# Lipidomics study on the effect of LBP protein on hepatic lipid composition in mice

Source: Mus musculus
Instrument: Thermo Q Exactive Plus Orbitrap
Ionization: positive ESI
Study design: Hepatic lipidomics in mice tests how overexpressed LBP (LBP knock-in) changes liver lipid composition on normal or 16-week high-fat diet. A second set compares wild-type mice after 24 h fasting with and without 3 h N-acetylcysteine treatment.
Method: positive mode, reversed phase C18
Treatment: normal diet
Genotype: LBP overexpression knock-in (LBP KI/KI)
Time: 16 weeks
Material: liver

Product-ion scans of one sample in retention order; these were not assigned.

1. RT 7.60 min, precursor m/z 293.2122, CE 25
m/z (Th)|height %
293.211|100
275.202|78
247.207|21
257.191|18
149.097|13
81.071|12
90.978|11
95.086|11
229.196|10
133.102|9

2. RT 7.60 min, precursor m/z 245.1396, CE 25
m/z (Th)|height %
245.138|100
189.113|88
125.097|79
97.102|41
83.086|23
107.086|18
227.128|17
171.102|16
81.071|14
133.101|13

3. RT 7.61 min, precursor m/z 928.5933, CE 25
m/z (Th)|height %
286.991|100
623.506|60
287.994|13
305.003|4
287.028|4
313.273|3
664.509|3
95.086|3
131.087|2
510.207|2

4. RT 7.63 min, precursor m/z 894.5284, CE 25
m/z (Th)|height %
643.473|100
826.539|85
767.465|57
146.982|20
86.097|16
621.493|9
229.110|3
550.329|3
894.521|3
361.938|3

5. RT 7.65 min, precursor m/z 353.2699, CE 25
m/z (Th)|height %
353.275|100
95.086|59
279.232|55
121.102|49
109.102|44
81.071|44
228.129|41
90.978|37
135.118|32
83.086|30

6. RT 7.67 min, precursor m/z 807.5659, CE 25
m/z (Th)|height %
184.074|100
185.078|30
186.079|21
86.097|5
125.001|3

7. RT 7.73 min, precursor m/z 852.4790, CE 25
m/z (Th)|height %
765.446|100
852.477|20
509.206|15
437.206|9
85.047|4

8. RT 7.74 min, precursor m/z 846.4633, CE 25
m/z (Th)|height %
367.196|100
759.430|35
503.188|8
223.973|8
449.198|5

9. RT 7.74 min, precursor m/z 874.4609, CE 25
m/z (Th)|height %
874.461|100
787.429|93
437.206|28
509.205|11
618.223|7
531.187|6
477.201|5
806.470|3
546.219|3
164.930|3

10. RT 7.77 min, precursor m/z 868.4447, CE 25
m/z (Th)|height %
612.202|100
781.416|58
540.202|41
868.446|19
543.177|8
471.179|5
184.073|4
525.178|3
476.067|3
79.890|3

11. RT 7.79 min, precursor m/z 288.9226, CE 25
m/z (Th)|height %
90.977|100
220.935|55

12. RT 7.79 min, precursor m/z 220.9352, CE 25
m/z (Th)|height %
90.977|100
175.112|5
203.180|3
203.145|3
81.071|3
133.102|3
161.134|2
121.065|2
93.070|2
161.096|2

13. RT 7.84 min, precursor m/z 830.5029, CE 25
m/z (Th)|height %
184.074|100
86.097|5
125.000|3
207.999|2

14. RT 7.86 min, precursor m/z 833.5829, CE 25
m/z (Th)|height %
184.074|100
185.078|29
186.079|17
86.097|7
833.590|5
125.001|3

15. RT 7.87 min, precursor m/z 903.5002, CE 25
m/z (Th)|height %
286.991|100
903.500|79
305.002|5
485.206|3
268.981|3
626.528|3
647.262|2
437.207|2

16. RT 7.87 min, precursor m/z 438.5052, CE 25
m/z (Th)|height %
438.505|100
239.150|1
133.087|1
89.061|1

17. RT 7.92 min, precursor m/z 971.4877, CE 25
m/z (Th)|height %
903.501|100
286.991|69
308.973|6
639.495|3
305.000|3
485.204|2
326.982|2

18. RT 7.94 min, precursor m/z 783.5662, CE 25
m/z (Th)|height %
184.074|100
185.078|36
186.079|23
783.569|9
86.097|6
125.001|3
187.082|2

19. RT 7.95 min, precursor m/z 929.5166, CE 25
m/z (Th)|height %
286.991|100
929.516|79
305.002|6
485.202|3
268.981|3
625.276|2
463.223|2

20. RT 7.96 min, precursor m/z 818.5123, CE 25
m/z (Th)|height %
759.439|100
162.956|63
818.510|57
86.097|27
184.075|20
635.446|16
311.259|3
90.944|3
706.952|3
703.259|3

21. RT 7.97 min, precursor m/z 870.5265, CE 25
m/z (Th)|height %
802.539|100
619.472|99
743.465|59
146.982|21
86.097|15
597.488|12
311.259|3
811.454|3
233.076|2
84.038|2

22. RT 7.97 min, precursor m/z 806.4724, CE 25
m/z (Th)|height %
184.074|100
806.465|26
185.077|11
207.999|6
86.097|5
125.000|3
186.078|2
621.488|2
487.225|2

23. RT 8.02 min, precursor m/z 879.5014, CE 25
m/z (Th)|height %
286.991|100
879.501|97
305.002|6
461.207|3
623.262|3
268.981|2
605.551|2
575.508|2

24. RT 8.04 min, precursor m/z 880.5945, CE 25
m/z (Th)|height %
575.506|100
286.991|66
287.995|12
95.086|4
81.071|4
184.074|4
305.002|3
313.272|3
263.239|3
109.102|3

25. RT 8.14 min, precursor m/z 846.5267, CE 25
m/z (Th)|height %
778.539|100
595.472|66
719.465|51
146.982|34
573.490|17
86.097|13
502.326|3
787.455|2

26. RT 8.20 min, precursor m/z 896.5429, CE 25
m/z (Th)|height %
645.488|100
828.555|89
769.481|53
146.982|24
86.097|15
623.508|6
337.275|4
92.059|3
526.333|3
502.331|3

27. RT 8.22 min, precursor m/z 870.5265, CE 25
m/z (Th)|height %
619.472|100
802.539|92
743.466|56
146.982|22
86.097|13
597.490|8
313.275|4
524.319|3
487.220|3

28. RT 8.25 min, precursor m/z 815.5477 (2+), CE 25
m/z (Th)|height %
184.074|100
619.473|58
645.489|48
828.555|45
802.541|38
743.464|30
756.567|28
146.982|28
769.488|25
86.097|19

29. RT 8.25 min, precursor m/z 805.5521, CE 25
m/z (Th)|height %
184.074|100
622.483|71
805.550|56
746.475|47
621.481|32
146.982|31
620.472|22
86.097|22
185.077|13
718.451|12

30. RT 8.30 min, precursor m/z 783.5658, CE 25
m/z (Th)|height %
184.074|100
185.078|27
186.079|16
86.097|5
167.980|4
207.998|3
529.248|2
87.050|2
125.000|2

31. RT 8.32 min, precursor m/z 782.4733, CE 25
m/z (Th)|height %
184.074|100
185.077|7
86.097|5
782.464|4
125.001|2
186.079|2

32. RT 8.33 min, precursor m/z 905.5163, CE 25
m/z (Th)|height %
286.991|100
905.516|82
305.001|5
487.222|3
268.981|3
649.279|2

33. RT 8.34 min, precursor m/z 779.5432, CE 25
m/z (Th)|height %
596.476|100
779.545|70
146.982|69
720.469|61
574.491|23
86.097|18
595.473|16
719.461|7
184.073|5
573.493|4

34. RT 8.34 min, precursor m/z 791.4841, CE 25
m/z (Th)|height %
791.484|100
198.975|50
535.243|4
184.074|4
87.940|3
513.259|3
216.986|3
176.992|2
602.524|2
489.253|2

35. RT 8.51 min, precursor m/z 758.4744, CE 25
m/z (Th)|height %
184.074|100
758.467|45
185.077|20
186.078|9
299.063|7
86.097|5
359.031|4
504.244|4
167.980|4
439.223|3

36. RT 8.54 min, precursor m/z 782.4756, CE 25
m/z (Th)|height %
184.074|100
86.097|5
125.001|2

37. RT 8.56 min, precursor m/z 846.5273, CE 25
m/z (Th)|height %
778.539|100
595.472|85
719.466|55
146.982|31
86.097|14
573.490|14
500.314|3
590.210|2
463.220|2

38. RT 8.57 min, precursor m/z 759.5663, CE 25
m/z (Th)|height %
184.074|100
185.078|36
186.079|25
759.576|8
86.097|6
187.081|4
125.001|2

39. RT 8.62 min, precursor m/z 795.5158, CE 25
m/z (Th)|height %
184.074|100
185.078|11
736.442|9
86.097|8
162.956|8
125.001|3

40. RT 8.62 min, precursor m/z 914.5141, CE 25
m/z (Th)|height %
778.538|100
595.471|79
719.465|47
146.982|46
646.492|38
829.560|36
770.482|33
86.097|30
645.489|22
550.328|19

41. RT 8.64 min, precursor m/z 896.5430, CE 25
m/z (Th)|height %
645.488|100
828.554|91
769.481|65
146.982|20
86.097|15
623.506|10
513.239|3
550.330|2
92.058|2

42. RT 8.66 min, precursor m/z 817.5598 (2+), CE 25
m/z (Th)|height %
184.074|100
828.553|40
550.331|39
645.489|34
769.481|27
478.332|21
86.097|17
806.572|17
146.982|13
817.561|8

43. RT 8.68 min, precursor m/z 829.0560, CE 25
m/z (Th)|height %
645.488|100
769.481|47
146.982|27
86.097|15
623.506|11
513.239|3

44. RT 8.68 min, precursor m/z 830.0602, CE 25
m/z (Th)|height %
646.491|100
770.484|47
146.982|30
86.097|16
645.489|15
624.510|11
769.482|5
647.494|2
514.243|2

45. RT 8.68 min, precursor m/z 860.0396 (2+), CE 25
m/z (Th)|height %
890.526|100
645.488|99
828.555|72
769.481|57
478.332|38
891.531|35
844.520|33
550.332|28
634.284|26
86.097|25

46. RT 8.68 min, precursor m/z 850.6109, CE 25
m/z (Th)|height %
184.074|100
806.576|15
577.523|7
86.097|6
590.523|3
355.070|3
228.077|3
125.001|3
551.505|2

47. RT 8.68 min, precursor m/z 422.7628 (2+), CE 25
m/z (Th)|height %
367.196|100
478.331|74
86.097|10
419.258|7
550.333|3
294.643|3
478.252|3
163.017|2
313.208|2

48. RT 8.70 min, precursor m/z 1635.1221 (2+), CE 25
m/z (Th)|height %
828.554|100
645.487|67
769.480|55
829.557|25
86.097|14
646.491|13
770.484|12
146.982|10
623.506|6
1635.123|4

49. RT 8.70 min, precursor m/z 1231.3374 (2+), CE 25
m/z (Th)|height %
828.554|100
645.488|86
769.481|63
829.558|20
146.982|15
646.491|15
86.097|15
770.484|12
623.507|8
1634.118|3

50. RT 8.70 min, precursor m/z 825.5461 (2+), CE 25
m/z (Th)|height %
478.331|100
550.332|94
825.547|81
697.425|28
844.519|28
623.507|27
1100.763|24
1172.756|23
86.097|23
551.504|22

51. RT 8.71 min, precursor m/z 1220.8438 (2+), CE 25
m/z (Th)|height %
184.074|100
828.553|52
645.488|41
769.481|30
550.331|28
806.573|24
1220.836|17
86.097|16
829.555|15
478.331|14

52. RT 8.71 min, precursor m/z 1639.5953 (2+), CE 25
m/z (Th)|height %
184.074|100
550.331|30
1236.307|21
198.090|19
86.097|17
478.332|16
1236.810|11
806.573|10
832.584|10
833.593|8

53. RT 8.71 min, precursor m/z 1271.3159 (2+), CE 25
m/z (Th)|height %
645.488|100
828.555|80
769.481|63
829.558|43
550.333|41
646.491|41
86.097|30
770.484|27
478.332|24
146.982|23

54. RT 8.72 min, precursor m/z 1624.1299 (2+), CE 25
m/z (Th)|height %
550.331|100
184.074|65
198.090|57
828.550|52
478.331|49
86.097|42
1220.834|41
1220.331|27
769.480|21
645.488|21

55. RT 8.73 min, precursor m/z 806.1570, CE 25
m/z (Th)|height %
184.074|100
230.142|14
761.474|11
310.134|11
223.757|10
110.920|10
198.042|10
187.796|10
414.754|9

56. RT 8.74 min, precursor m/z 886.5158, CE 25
m/z (Th)|height %
645.488|100
828.555|96
769.481|66
146.982|20
86.097|19
623.506|12
646.489|7
550.328|6
184.074|5
770.479|5

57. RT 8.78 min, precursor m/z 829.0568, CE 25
m/z (Th)|height %
645.488|100
769.481|45
146.982|26
86.097|15
623.507|11
513.240|3

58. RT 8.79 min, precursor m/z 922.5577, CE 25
m/z (Th)|height %
671.504|100
854.571|84
795.497|57
146.982|20
86.097|14
649.522|10
550.332|3
513.239|3
94.949|2

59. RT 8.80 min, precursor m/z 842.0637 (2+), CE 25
m/z (Th)|height %
645.488|100
671.504|98
769.481|67
828.555|65
795.502|63
854.569|63
146.983|46
86.097|34
672.508|22
646.491|21

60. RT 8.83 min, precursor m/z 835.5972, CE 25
m/z (Th)|height %
184.074|100
185.078|30
186.079|19
835.604|7
86.097|7
125.001|4

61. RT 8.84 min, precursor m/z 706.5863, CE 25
m/z (Th)|height %
184.074|100
86.097|4
185.078|3
186.078|3

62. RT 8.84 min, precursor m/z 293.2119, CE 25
m/z (Th)|height %
293.211|100
275.202|71
95.087|17
81.071|15
123.082|13
247.207|13
121.102|11
145.102|9
229.196|9
101.061|9

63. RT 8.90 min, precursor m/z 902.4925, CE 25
m/z (Th)|height %
815.461|100
902.492|98
465.237|25
509.206|11
618.219|8
531.187|8
505.232|5
395.159|4
487.219|3
574.255|3

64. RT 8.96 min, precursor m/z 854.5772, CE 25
m/z (Th)|height %
577.521|100
671.505|36
795.499|16
184.074|13
854.581|12
146.982|10
305.982|7
86.097|7
580.539|6
95.087|4

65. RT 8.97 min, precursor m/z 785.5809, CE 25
m/z (Th)|height %
184.074|100
185.077|35
186.078|25
785.582|8
86.097|6
125.001|3
187.082|3

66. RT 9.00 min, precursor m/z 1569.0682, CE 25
m/z (Th)|height %
184.074|100
804.554|26
621.488|22
185.077|21
745.481|14
186.079|10
784.579|10
86.097|8
785.582|7
783.577|7

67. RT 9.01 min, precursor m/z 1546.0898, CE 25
m/z (Th)|height %
184.074|100
782.572|19
783.576|7
86.097|3
185.077|3

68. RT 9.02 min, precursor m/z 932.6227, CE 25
m/z (Th)|height %
627.537|100
341.306|48
286.992|6
203.181|5
95.086|5
81.071|4
119.087|3
109.102|3
91.055|3
97.102|3

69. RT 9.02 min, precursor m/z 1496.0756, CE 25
m/z (Th)|height %
184.074|100
732.557|28
86.097|2

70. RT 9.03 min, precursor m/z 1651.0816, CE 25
m/z (Th)|height %
623.506|100
313.275|3
95.086|2

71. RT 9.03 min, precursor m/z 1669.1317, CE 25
m/z (Th)|height %
184.074|100
782.572|18
783.576|4
86.097|3

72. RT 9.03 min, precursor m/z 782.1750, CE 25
m/z (Th)|height %
184.074|100
86.097|4
125.000|2

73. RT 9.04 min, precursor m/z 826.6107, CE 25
m/z (Th)|height %
184.074|100
782.573|15
86.098|4
552.509|4
391.162|2

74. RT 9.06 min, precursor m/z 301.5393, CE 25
m/z (Th)|height %
123.118|100
83.086|91

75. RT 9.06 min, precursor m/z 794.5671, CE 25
m/z (Th)|height %
184.074|100
86.097|13
621.490|12
146.983|10
622.492|10
653.533|9
526.329|9
745.479|7
478.331|6
527.335|5

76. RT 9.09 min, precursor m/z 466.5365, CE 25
m/z (Th)|height %
466.537|100
116.629|1

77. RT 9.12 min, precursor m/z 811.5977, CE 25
m/z (Th)|height %
184.074|100
185.078|33
186.079|23
811.602|9
86.097|6
125.001|3
187.082|3

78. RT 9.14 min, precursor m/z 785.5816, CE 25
m/z (Th)|height %
184.074|100
185.078|35
186.079|25
785.586|10
86.097|5
125.001|3
187.083|2

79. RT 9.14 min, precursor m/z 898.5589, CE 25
m/z (Th)|height %
830.570|100
647.505|96
771.496|55
146.982|25
86.097|14
625.521|8
526.333|6
339.290|3

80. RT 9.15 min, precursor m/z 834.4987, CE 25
m/z (Th)|height %
184.074|100
207.999|28
834.496|22
649.519|10
86.097|5
120.967|4
627.538|3
185.077|3
125.001|2
341.306|2

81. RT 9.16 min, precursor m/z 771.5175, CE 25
m/z (Th)|height %
195.004|100
184.074|43
771.514|21
577.521|16
599.504|8
185.077|5
647.505|3
176.993|3
86.097|3

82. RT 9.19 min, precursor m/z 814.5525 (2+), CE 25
m/z (Th)|height %
629.544|100
342.310|24
628.541|19
341.306|17
343.313|12
627.538|11
95.087|3
780.553|3
203.180|3
81.071|3

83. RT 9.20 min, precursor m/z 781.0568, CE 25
m/z (Th)|height %
597.488|100
146.982|79
721.481|62
575.506|30
86.097|23
465.239|5
95.087|2
81.071|2

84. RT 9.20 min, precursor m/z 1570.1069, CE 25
m/z (Th)|height %
184.074|100
758.573|19
780.555|11
597.489|8
86.097|7
146.982|7
721.480|6
198.090|4
781.559|4
185.077|4

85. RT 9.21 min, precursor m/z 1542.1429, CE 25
m/z (Th)|height %
184.074|100
782.564|13
781.558|9
783.570|9
86.097|8
146.982|8
758.572|8
598.491|7
185.077|6
599.494|5

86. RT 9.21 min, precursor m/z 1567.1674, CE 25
m/z (Th)|height %
184.074|100
758.573|9
86.097|7
808.588|7
780.554|5
575.505|4
185.078|4
146.982|4
759.576|3
597.488|3

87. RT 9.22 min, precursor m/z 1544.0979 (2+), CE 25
m/z (Th)|height %
184.074|100
502.331|30
1164.815|24
198.090|20
1164.324|19
86.097|15
1544.114|13
478.331|13
758.573|9
1165.298|8

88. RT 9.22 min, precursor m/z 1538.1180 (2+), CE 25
m/z (Th)|height %
780.554|100
721.480|40
597.487|37
1538.119|16
146.982|14
86.097|10
575.505|7
198.090|4
772.588|4
86.725|3

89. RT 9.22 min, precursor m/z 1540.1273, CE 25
m/z (Th)|height %
781.557|100
780.554|100
597.488|74
146.982|73
598.491|58
721.481|54
722.484|47
86.097|34
184.074|32
782.562|22

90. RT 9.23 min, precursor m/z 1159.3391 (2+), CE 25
m/z (Th)|height %
780.554|100
597.488|53
721.481|48
146.982|27
781.558|21
86.097|13
575.505|12
598.492|9
722.484|9
1538.127|5

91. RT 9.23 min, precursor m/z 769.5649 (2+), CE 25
m/z (Th)|height %
184.074|100
780.553|34
502.331|25
597.488|22
721.481|19
146.982|15
758.574|15
86.097|12
478.331|11
781.557|10

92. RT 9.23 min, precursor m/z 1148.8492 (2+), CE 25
m/z (Th)|height %
184.074|100
780.554|48
758.572|26
597.488|24
721.481|22
502.331|19
146.982|12
1148.836|11
86.097|11
781.556|11

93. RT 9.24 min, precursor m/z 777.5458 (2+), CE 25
m/z (Th)|height %
502.331|100
478.331|81
777.546|51
575.505|33
796.520|31
649.426|27
1052.760|22
86.097|22
649.926|18
1076.760|17

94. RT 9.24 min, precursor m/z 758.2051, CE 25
m/z (Th)|height %
184.074|100
86.098|4

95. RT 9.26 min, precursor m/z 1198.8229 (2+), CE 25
m/z (Th)|height %
780.555|100
597.488|59
721.481|51
146.982|40
781.557|35
502.331|31
86.097|23
1616.058|20
575.505|20
184.074|18

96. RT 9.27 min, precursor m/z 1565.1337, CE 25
m/z (Th)|height %
780.554|100
806.570|97
146.982|74
597.488|64
623.504|63
721.481|50
747.497|44
86.097|39
184.074|37
781.558|22

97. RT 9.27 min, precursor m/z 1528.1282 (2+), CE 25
m/z (Th)|height %
502.331|100
184.074|59
198.090|56
1148.840|40
478.331|38
780.549|34
86.097|34
1528.113|33
1148.350|25
1149.326|18

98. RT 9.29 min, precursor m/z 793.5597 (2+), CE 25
m/z (Th)|height %
780.554|100
806.571|94
146.982|75
623.503|73
597.488|67
721.480|58
184.074|51
747.496|50
86.097|27
575.505|18

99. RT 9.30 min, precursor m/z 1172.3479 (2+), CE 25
m/z (Th)|height %
780.554|100
597.488|51
806.569|50
721.481|46
146.982|41
623.504|26
781.559|22
747.497|20
86.097|18
575.504|12

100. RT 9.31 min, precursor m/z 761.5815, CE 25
m/z (Th)|height %
184.074|100
185.078|35
186.079|26
761.583|8
86.097|5
187.082|3
125.000|2
